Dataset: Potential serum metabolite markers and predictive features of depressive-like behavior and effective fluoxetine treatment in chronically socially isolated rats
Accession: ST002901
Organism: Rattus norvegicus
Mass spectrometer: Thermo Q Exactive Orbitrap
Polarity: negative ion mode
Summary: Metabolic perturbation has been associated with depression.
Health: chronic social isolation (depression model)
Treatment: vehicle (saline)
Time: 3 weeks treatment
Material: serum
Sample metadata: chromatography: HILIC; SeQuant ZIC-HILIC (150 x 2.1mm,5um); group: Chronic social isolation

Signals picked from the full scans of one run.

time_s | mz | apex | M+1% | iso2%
284 | 74.6775 | 3.2e4 | - | -
284 | 660.0045 | 2.1e4 | - | -
284 | 171.8324 | 1.6e4 | - | -
284 | 299.8894 | 1.4e4 | - | -
287 | 563.0548 | 3.9e5 | 22 | -
287 | 446.9936 | 3.2e5 | 16 | 8
287 | 132.8691 | 2.4e5 | - | -
287 | 445.0013 | 6.0e4 | - | -
287 | 79.9550 | 4.3e4 | - | -
287 | 108.0468 | 4.2e4 | - | -
287 | 279.9895 | 4.1e4 | - | -
287 | 409.0233 | 3.0e4 | - | -
287 | 152.0363 | 2.9e4 | - | -
287 | 398.9356 | 2.8e4 | - | -
287 | 135.8959 | 2.5e4 | - | -
287 | 183.8987 | 1.5e4 | - | -
287 | 204.0406 | 1.2e4 | - | -
290 | 137.0368 | 2.6e5 | - | -
290 | 387.0505 | 6.6e4 | - | -
290 | 202.0413 | 3.7e4 | - | -
290 | 269.9608 | 3.6e4 | - | -
290 | 106.9821 | 2.1e4 | - | -
290 | 89.0421 | 2.0e4 | - | -
290 | 175.0176 | 2.0e4 | - | -
293 | 296.9797 | 7.4e4 | - | -
293 | 246.9917 | 6.0e4 | - | -
293 | 209.0674 | 5.6e4 | - | -
293 | 299.0771 | 5.5e4 | - | -
293 | 233.0475 | 2.7e4 | - | -
293 | 253.0927 | 1.9e4 | - | -
293 | 567.3176 | 1.6e4 | - | -
293 | 201.0353 | 1.2e4 | - | -
297 | 134.0485 | 1.9e5 | - | -
297 | 130.0521 | 8.2e4 | - | -
297 | 199.0386 | 5.4e4 | - | -
297 | 410.0160 | 4.9e4 | - | -
297 | 173.0576 | 3.6e4 | - | -
297 | 175.0332 | 2.2e4 | - | -
297 | 277.0828 | 1.8e4 | - | -
297 | 536.0798 | 1.5e4 | - | -
297 | 165.0778 | 1.0e4 | - | -
300 | 218.0674 | 2.0e5 | - | -
300 | 220.9766 | 4.3e4 | - | -
300 | 156.9644 | 3.3e4 | - | -
300 | 248.0775 | 3.3e4 | - | -
300 | 259.0180 | 2.6e4 | - | -
300 | 158.0468 | 2.4e4 | - | -
300 | 293.1242 | 2.3e4 | - | -
300 | 375.1937 | 1.4e4 | - | -
300 | 133.0152 | 1.2e4 | - | -
300 | 377.1456 | 8.3e3 | - | -
303 | 185.0229 | 3.0e5 | 6 | 32
303 | 71.0139 | 1.3e5 | - | -
303 | 131.0361 | 9.4e4 | - | -
303 | 239.0774 | 7.7e4 | - | -
303 | 553.3012 | 5.5e4 | 41 | -
303 | 63.7466 | 4.9e4 | - | -
303 | 260.0020 | 4.8e4 | - | -
303 | 373.0386 | 3.4e4 | - | -
303 | 237.0618 | 1.8e4 | - | -
303 | 531.8544 | 1.7e4 | - | -
303 | 220.0828 | 1.5e4 | - | -
303 | 277.0739 | 1.1e4 | - | -
303 | 146.0292 | 9.8e3 | - | -
303 | 88.0411 | 9.4e3 | - | -
303 | 174.0779 | 8.5e3 | - | -
306 | 230.9971 | 4.3e5 | 9 | -
306 | 195.0516 | 1.8e5 | - | -
306 | 323.0705 | 8.9e4 | 20 | -
306 | 89.0025 | 8.7e4 | - | -
306 | 254.9710 | 8.2e4 | - | -
306 | 188.0030 | 8.2e4 | - | -
306 | 176.0183 | 7.8e4 | - | -
306 | 212.0418 | 3.7e4 | - | -
306 | 205.0723 | 3.0e4 | - | -
306 | 386.0661 | 2.4e4 | - | -
306 | 439.1606 | 2.2e4 | - | -
306 | 162.0240 | 1.7e4 | - | -
306 | 112.9890 | 8.8e3 | - | -
310 | 335.1095 | 2.2e5 | 11 | -
310 | 351.1043 | 8.6e4 | - | -
310 | 433.1576 | 4.2e4 | - | -
310 | 115.0051 | 3.4e4 | - | -
310 | 197.0073 | 2.9e4 | - | -
310 | 365.1199 | 2.7e4 | - | -
310 | 252.9786 | 1.7e4 | - | -
310 | 325.0960 | 1.5e4 | - | -
310 | 112.0417 | 1.5e4 | - | -
310 | 200.0030 | 1.5e4 | - | -
310 | 507.2228 | 1.4e4 | - | -
310 | 258.9819 | 1.4e4 | - | -
310 | 201.0389 | 1.3e4 | - | -
310 | 232.0831 | 1.1e4 | - | -
310 | 116.9221 | 9.7e3 | - | -
310 | 369.0606 | 8.1e3 | - | -
313 | 308.0734 | 4.1e5 | 11 | -
313 | 167.0569 | 1.6e5 | - | -
313 | 458.0874 | 8.2e4 | - | -
313 | 421.1101 | 6.8e4 | - | -
313 | 204.0516 | 4.3e4 | - | -
313 | 125.0733 | 4.0e4 | - | -
313 | 145.0630 | 3.9e4 | - | -
313 | 335.1347 | 3.8e4 | - | -
313 | 175.0175 | 3.0e4 | - | -
313 | 431.0975 | 3.0e4 | - | -
313 | 127.0526 | 2.8e4 | - | -
313 | 272.0498 | 2.4e4 | - | -
313 | 305.0333 | 2.2e4 | - | -
313 | 228.9946 | 2.2e4 | - | -
313 | 458.1232 | 2.0e4 | - | -
313 | 162.9790 | 2.0e4 | - | -
313 | 107.0248 | 1.9e4 | - | -
313 | 169.0627 | 1.8e4 | - | -
313 | 417.1763 | 1.5e4 | - | -
313 | 400.0819 | 1.2e4 | - | -
316 | 245.1143 | 4.1e5 | 10 | -
316 | 157.0282 | 2.6e5 | - | -
316 | 219.0684 | 1.2e5 | - | -
316 | 132.0314 | 9.9e4 | - | -
316 | 250.0681 | 8.0e4 | - | -
316 | 159.0254 | 7.1e4 | - | -
316 | 235.0633 | 6.2e4 | - | -
316 | 265.0827 | 4.9e4 | - | -
316 | 211.0828 | 4.2e4 | - | -
316 | 138.0319 | 3.6e4 | - | -
316 | 223.0495 | 3.4e4 | - | -
316 | 218.0722 | 3.1e4 | - | -
316 | 156.0313 | 2.5e4 | - | -
316 | 269.1141 | 2.3e4 | - | -
316 | 305.0686 | 2.0e4 | - | -
316 | 232.9836 | 1.7e4 | - | -
316 | 373.1141 | 1.7e4 | - | -
316 | 352.0601 | 1.1e4 | - | -
316 | 154.9962 | 9.6e3 | - | -
316 | 68.0142 | 6.7e3 | - | -
320 | 89.0474 | 7.8e4 | - | -
320 | 146.9671 | 5.7e4 | - | -
320 | 411.1075 | 5.5e4 | 19 | 35
320 | 186.0416 | 3.7e4 | - | -
320 | 263.0771 | 3.2e4 | - | -
320 | 438.1261 | 3.0e4 | - | -
320 | 281.0906 | 1.9e4 | - | -
320 | 230.0673 | 1.9e4 | - | -
320 | 255.0886 | 1.8e4 | - | -
320 | 167.8377 | 1.7e4 | - | -
320 | 153.0205 | 1.6e4 | - | -
320 | 164.8919 | 1.4e4 | - | -
323 | 122.9771 | 2.2e5 | - | -
323 | 247.0632 | 5.1e4 | - | -
323 | 323.0594 | 3.8e4 | - | -
323 | 234.0080 | 3.5e4 | - | -
323 | 175.0179 | 3.2e4 | - | -
323 | 175.0336 | 2.8e4 | - | -
323 | 339.0542 | 2.5e4 | - | -
323 | 263.0579 | 2.4e4 | - | -
323 | 421.1359 | 2.0e4 | - | -
323 | 99.0097 | 1.5e4 | - | -
323 | 286.0389 | 1.4e4 | - | -
323 | 343.1399 | 1.3e4 | - | -
323 | 176.9056 | 1.2e4 | - | -
323 | 98.0257 | 1.0e4 | - | -
323 | 353.2000 | 9.0e3 | - | -
326 | 89.0223 | 3.0e5 | - | -
326 | 86.0001 | 2.8e5 | - | -
326 | 116.9299 | 1.1e5 | - | -
326 | 456.0717 | 9.7e4 | 19 | -
326 | 197.0462 | 8.2e4 | - | -
326 | 429.0820 | 7.3e4 | - | -
326 | 119.9482 | 5.9e4 | - | -
326 | 431.1420 | 5.5e4 | - | -
326 | 337.0388 | 3.7e4 | - | -
326 | 92.9286 | 3.5e4 | - | -
326 | 408.9606 | 2.3e4 | - | -
326 | 102.9579 | 2.2e4 | - | -
326 | 309.1739 | 1.9e4 | - | -
326 | 98.9078 | 1.8e4 | - | -
326 | 196.0550 | 1.5e4 | - | -
326 | 232.9318 | 1.3e4 | - | -
326 | 299.8893 | 1.3e4 | - | -
330 | 419.0944 | 4.9e5 | 18 | 4
330 | 111.0214 | 2.9e5 | - | -
330 | 472.0663 | 2.6e5 | 17 | -
330 | 521.0714 | 8.6e4 | 21 | -
330 | 523.1078 | 7.5e4 | - | -
330 | 160.8430 | 6.9e4 | - | -
330 | 404.9665 | 6.5e4 | - | -
330 | 148.0415 | 5.6e4 | - | -
330 | 279.0230 | 3.6e4 | - | -
330 | 480.1257 | 3.5e4 | - | -
330 | 82.0303 | 3.3e4 | - | -
330 | 341.0795 | 3.2e4 | - | -
330 | 401.0838 | 2.9e4 | - | -
330 | 454.1134 | 2.8e4 | - | -
330 | 94.9258 | 2.4e4 | - | -
330 | 182.0228 | 2.2e4 | - | -
330 | 280.0359 | 2.2e4 | - | -
330 | 418.1107 | 2.2e4 | - | -
330 | 569.2536 | 1.7e4 | - | -
330 | 121.9453 | 1.7e4 | - | -
330 | 165.0314 | 1.4e4 | - | -
330 | 194.9612 | 1.3e4 | - | -
330 | 138.8613 | 1.3e4 | - | -
330 | 363.1296 | 1.2e4 | - | -
330 | 82.9464 | 1.2e4 | - | -
330 | 191.0107 | 1.0e4 | - | -
330 | 193.0360 | 9.8e3 | - | -
330 | 149.0352 | 7.9e3 | - | -
333 | 349.0888 | 5.3e5 | 14 | -
333 | 331.0783 | 3.6e5 | 13 | -
333 | 110.0261 | 2.7e5 | - | -
333 | 132.8691 | 2.7e5 | - | -
333 | 230.1148 | 2.7e5 | 9 | -
333 | 375.1297 | 1.8e5 | 16 | -
333 | 200.0571 | 1.5e5 | - | -
333 | 363.1045 | 1.5e5 | 18 | -
333 | 487.1316 | 1.2e5 | - | -
333 | 152.0363 | 9.8e4 | - | -
333 | 140.0365 | 9.7e4 | - | -
333 | 122.0261 | 6.8e4 | - | -
333 | 406.9633 | 6.8e4 | - | -
333 | 162.8402 | 6.4e4 | - | -
333 | 244.0596 | 5.3e4 | - | -
333 | 474.1842 | 5.1e4 | - | -
333 | 280.9502 | 4.4e4 | - | -
333 | 371.0053 | 3.5e4 | - | -
333 | 307.9694 | 3.4e4 | - | -
333 | 311.0498 | 3.4e4 | - | -
333 | 293.1102 | 3.0e4 | - | -
333 | 391.0995 | 2.8e4 | - | -
333 | 291.0985 | 2.8e4 | - | -
333 | 60.7666 | 2.7e4 | - | -
333 | 468.9726 | 2.5e4 | - | -
333 | 79.9565 | 2.5e4 | - | -
333 | 373.0023 | 2.5e4 | - | -
333 | 124.0416 | 2.3e4 | - | -
333 | 153.0315 | 2.2e4 | - | -
333 | 339.1998 | 1.9e4 | - | -
333 | 187.1096 | 1.9e4 | - | -
333 | 357.0750 | 1.3e4 | - | -
333 | 373.1249 | 1.2e4 | - | -
336 | 484.0666 | 5.4e5 | 19 | -
336 | 86.0001 | 2.9e5 | - | -
336 | 475.0664 | 1.0e5 | - | -
336 | 583.2558 | 7.6e4 | 32 | -
336 | 424.1035 | 7.0e4 | - | -
336 | 244.0285 | 6.0e4 | - | -
336 | 318.0205 | 5.7e4 | - | -
336 | 367.0451 | 4.0e4 | - | -
336 | 123.9722 | 3.8e4 | - | -
336 | 485.9779 | 3.3e4 | - | -
336 | 505.0770 | 3.1e4 | - | -
336 | 206.0498 | 2.2e4 | - | -
336 | 201.8028 | 1.3e4 | - | -
336 | 79.9569 | 1.1e4 | - | -
336 | 257.8193 | 1.0e4 | - | -
340 | 230.9971 | 5.0e5 | 9 | 5
340 | 160.0414 | 4.0e5 | - | -
340 | 261.0073 | 2.5e5 | 12 | -
340 | 66.0097 | 1.4e5 | - | -
340 | 173.0100 | 1.4e5 | - | -
340 | 246.9918 | 9.1e4 | 12 | -
340 | 89.0475 | 8.4e4 | - | -
340 | 536.2097 | 8.2e4 | - | -
340 | 188.9503 | 6.0e4 | - | -
340 | 758.3545 | 5.1e4 | 44 | -
340 | 324.9746 | 3.4e4 | - | -
340 | 525.2699 | 3.0e4 | - | -
340 | 85.0299 | 3.0e4 | - | -
340 | 151.0411 | 2.7e4 | - | -
340 | 159.0337 | 2.5e4 | - | -
340 | 101.9348 | 1.8e4 | - | -
340 | 168.0159 | 1.7e4 | - | -
340 | 438.0111 | 1.7e4 | - | -
340 | 60.0004 | 1.4e4 | - | -
340 | 383.0807 | 1.2e4 | - | -
340 | 106.0058 | 1.1e4 | - | -
340 | 113.9901 | 1.0e4 | - | -
340 | 147.0674 | 9.8e3 | - | -
343 | 180.0345 | 4.3e5 | 7 | 4
343 | 269.0666 | 1.5e5 | - | -
343 | 133.0154 | 9.0e4 | - | -
343 | 755.2899 | 6.4e4 | - | -
343 | 89.0020 | 6.3e4 | - | -
343 | 188.9870 | 5.9e4 | - | -
343 | 152.9987 | 5.9e4 | - | -
343 | 233.0476 | 1.8e4 | - | -
343 | 120.9978 | 1.7e4 | - | -
343 | 274.9501 | 1.4e4 | - | -
343 | 109.0420 | 1.2e4 | - | -
346 | 126.9372 | 2.4e5 | - | -
346 | 231.0988 | 1.9e5 | 9 | -
346 | 83.0255 | 1.1e5 | - | -
346 | 158.0468 | 9.0e4 | - | -
346 | 533.1442 | 6.4e4 | - | -
346 | 236.9713 | 5.8e4 | - | -
346 | 807.4317 | 3.2e4 | - | -
346 | 156.0062 | 1.4e4 | - | -
346 | 119.0384 | 1.3e4 | - | -
346 | 194.0827 | 1.2e4 | - | -
346 | 211.0465 | 1.2e4 | - | -
346 | 164.8918 | 1.1e4 | - | -
346 | 498.2895 | 1.1e4 | - | -
349 | 173.0575 | 5.0e5 | 7 | 7
349 | 232.9763 | 3.3e5 | 10 | -
349 | 92.0351 | 3.2e5 | - | -
349 | 203.0376 | 2.2e5 | - | -
349 | 197.8085 | 1.5e5 | - | -
349 | 96.0099 | 1.2e5 | - | -
349 | 89.0028 | 9.3e4 | - | -
349 | 235.0686 | 8.4e4 | - | -
349 | 470.3487 | 8.0e4 | 27 | -
349 | 157.0375 | 7.7e4 | - | -
349 | 89.0462 | 6.2e4 | - | -
349 | 155.0473 | 5.8e4 | - | -
349 | 282.1345 | 5.8e4 | - | -
349 | 206.0826 | 5.2e4 | - | -
349 | 619.2723 | 5.1e4 | 32 | -
349 | 208.0621 | 4.9e4 | - | -
349 | 362.1011 | 3.9e4 | - | -
349 | 166.0155 | 3.6e4 | - | -
349 | 472.3649 | 3.1e4 | - | -
349 | 153.0203 | 3.1e4 | - | -
349 | 311.0772 | 3.1e4 | - | -
349 | 144.0828 | 1.8e4 | - | -
349 | 432.1510 | 1.7e4 | - | -
349 | 121.0056 | 1.7e4 | - | -
349 | 294.0940 | 1.5e4 | - | -
349 | 119.0264 | 1.4e4 | - | -
349 | 94.9728 | 1.2e4 | - | -
349 | 62.9853 | 1.1e4 | - | -
349 | 131.0474 | 9.7e3 | - | -
353 | 389.1203 | 1.5e5 | 14 | -
353 | 195.8114 | 1.2e5 | - | -
353 | 106.0238 | 7.1e4 | - | -
353 | 89.0334 | 6.8e4 | - | -
353 | 336.1517 | 6.1e4 | - | -
353 | 502.1567 | 5.4e4 | 20 | -
353 | 468.3323 | 4.0e4 | - | -
353 | 109.0307 | 3.1e4 | - | -
353 | 236.0525 | 2.8e4 | - | -
353 | 303.0540 | 2.8e4 | - | -
353 | 186.0930 | 2.0e4 | - | -
353 | 399.1473 | 1.9e4 | - | -
353 | 472.0784 | 1.6e4 | - | -
353 | 253.0354 | 1.6e4 | - | -
353 | 769.5031 | 9.9e3 | - | -
353 | 188.0572 | 8.7e3 | - | -
356 | 71.0139 | 9.9e4 | - | -
356 | 444.3328 | 5.9e4 | - | -
356 | 255.2329 | 3.1e4 | - | -
356 | 289.0595 | 2.3e4 | - | -
356 | 110.0009 | 2.2e4 | - | -
356 | 112.0180 | 1.4e4 | - | -
356 | 124.9727 | 8.6e3 | - | -
359 | 251.0860 | 1.8e5 | - | -
359 | 204.0518 | 1.3e5 | - | -
359 | 805.4162 | 6.6e4 | 40 | -
359 | 105.0027 | 5.1e4 | - | -
359 | 185.0575 | 4.1e4 | - | -
359 | 332.0735 | 3.4e4 | - | -
359 | 175.0334 | 2.7e4 | - | -
359 | 747.5180 | 2.7e4 | 61 | -
359 | 745.5021 | 2.7e4 | 45 | -
359 | 230.0130 | 2.5e4 | - | -
359 | 126.0209 | 2.2e4 | - | -
359 | 188.0935 | 1.1e4 | - | -
359 | 218.0358 | 1.0e4 | - | -
359 | 149.0254 | 9.9e3 | - | -
359 | 144.1039 | 9.7e3 | - | -
363 | 188.0360 | 2.1e5 | - | -
363 | 144.0466 | 2.0e5 | - | -
363 | 393.1153 | 4.8e4 | - | -
363 | 315.0834 | 4.7e4 | - | -
363 | 137.0368 | 3.8e4 | - | -
363 | 481.1827 | 2.7e4 | - | -
363 | 190.0728 | 2.5e4 | - | -
363 | 261.0726 | 2.1e4 | - | -
363 | 168.0311 | 1.2e4 | - | -
363 | 158.0186 | 9.0e3 | - | -
363 | 140.0113 | 8.8e3 | - | -
366 | 172.0989 | 4.0e5 | 7 | -
366 | 187.0427 | 2.4e5 | - | -
366 | 248.1504 | 2.0e5 | 12 | -
366 | 301.0564 | 1.7e5 | 29 | -
366 | 280.0785 | 1.4e5 | - | -
366 | 66.0097 | 1.4e5 | - | -
366 | 510.2301 | 1.3e5 | 29 | -
366 | 243.9680 | 9.9e4 | - | -
366 | 115.0778 | 7.3e4 | - | -
366 | 152.1091 | 7.2e4 | - | -
366 | 89.0151 | 6.6e4 | - | -
366 | 186.0463 | 6.1e4 | - | -
366 | 93.0101 | 5.8e4 | - | -
366 | 159.0308 | 4.3e4 | - | -
366 | 99.9267 | 4.0e4 | - | -
366 | 219.0322 | 4.0e4 | - | -
366 | 180.8796 | 3.9e4 | - | -
366 | 173.0939 | 3.6e4 | - | -
366 | 138.0319 | 3.4e4 | - | -
366 | 199.0731 | 2.7e4 | - | -
